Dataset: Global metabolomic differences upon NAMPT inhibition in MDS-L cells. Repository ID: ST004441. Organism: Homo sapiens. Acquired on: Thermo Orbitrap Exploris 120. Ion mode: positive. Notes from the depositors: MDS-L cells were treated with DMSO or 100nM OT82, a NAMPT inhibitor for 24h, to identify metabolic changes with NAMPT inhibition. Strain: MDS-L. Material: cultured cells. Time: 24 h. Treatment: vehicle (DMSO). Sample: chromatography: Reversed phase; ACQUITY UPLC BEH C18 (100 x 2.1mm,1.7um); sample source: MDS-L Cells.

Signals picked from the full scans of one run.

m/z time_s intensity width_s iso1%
316.824 40 5.8e5 6 -
318.821 40 5.6e5 6 -
271.965 40 4.9e5 1 -
265.112 40 4.7e5 1 -
162.112 41 2.7e6 1 -
116.071 41 1.6e7 1 5
132.077 41 8.1e6 1 -
74.060 41 3.6e6 1 -
308.091 41 1.0e7 1 11
192.159 41 6.5e6 1 9
204.123 41 4.7e6 1 -
352.055 41 3.1e6 1 -
202.180 41 2.7e6 1 -
118.086 41 2.6e6 2 -
307.083 41 1.8e6 1 -
182.081 41 1.4e6 1 -
348.070 41 1.3e6 1 -
241.155 41 7.8e5 1 -
146.118 41 6.8e5 1 -
198.037 41 6.3e5 1 -
472.014 41 5.7e5 1 -
370.052 41 5.6e5 1 -
174.149 41 5.3e5 1 -
613.160 41 5.1e5 1 -
132.102 42 9.4e6 1 -
330.073 42 4.9e6 1 8
374.037 42 1.9e6 1 -
123.055 42 1.6e6 1 -
157.035 42 1.6e6 1 -
86.097 42 1.5e6 1 -
101.003 42 1.5e6 1 -
218.139 42 1.4e6 1 -
130.050 42 1.3e6 1 -
102.128 42 1.3e6 1 -
166.086 42 1.3e6 1 -
173.078 42 1.2e6 1 -
170.081 42 1.0e6 1 -
194.118 42 9.2e5 1 -
232.154 42 7.8e5 1 -
167.079 42 7.5e5 1 -
150.058 42 7.0e5 1 -
493.996 42 5.7e5 1 -
327.080 42 4.8e5 1 -
79.021 42 7.5e7 2 1
142.948 42 1.2e7 5 -
222.889 42 7.7e6 8 -
262.907 42 5.7e6 3 -
342.848 42 2.8e6 3 -
180.904 42 2.7e6 5 -
284.889 42 2.3e6 3 -
217.105 42 2.0e6 2 7
261.131 42 1.6e6 2 11
130.159 42 1.2e6 2 -
344.845 42 8.3e5 3 -
203.008 42 8.0e5 1 -
402.803 42 7.1e5 4 -
158.922 42 7.0e5 5 -
458.765 42 6.4e5 5 -
278.881 42 5.7e5 3 -
480.747 42 4.8e5 6 -
98.984 42 2.0e7 4 -
320.866 42 1.7e6 4 -
382.866 42 1.3e6 2 -
404.848 42 1.1e6 2 -
400.806 42 1.1e6 5 -
322.863 42 6.1e5 4 -
460.762 42 5.6e5 6 -
100.076 42 6.5e5 14 -
382.866 48 9.0e5 2 -
308.091 48 3.2e6 1 11
330.073 48 1.1e6 1 8
118.086 48 5.7e5 17 4
157.035 49 6.1e5 1 -
172.956 51 5.6e5 10 4
308.091 53 1.9e6 2 11
307.083 54 8.6e5 2 19
130.050 55 5.9e5 3 5
182.081 55 5.2e5 4 9
86.097 58 9.1e5 9 5
172.977 58 2.3e6 14 4
132.102 60 4.7e6 9 7
100.011 61 1.0e6 56 -
121.065 79 5.2e5 58 10
79.018 83 6.2e5 49 -
119.086 83 6.6e5 66 -
81.521 84 8.8e5 53 -
82.537 84 8.3e5 54 -
166.086 86 1.1e6 21 -
90.526 87 2.2e6 55 -
141.959 90 6.3e5 54 -
303.884 90 5.3e5 6 -
158.961 91 6.4e6 29 3
186.956 91 1.9e6 29 -
176.972 91 1.4e6 36 3
171.993 91 1.1e6 34 4
148.977 91 8.4e5 34 2
130.967 91 7.9e5 33 2
199.988 91 7.3e5 29 6
182.985 91 6.1e5 54 -
114.972 91 4.8e5 35 -
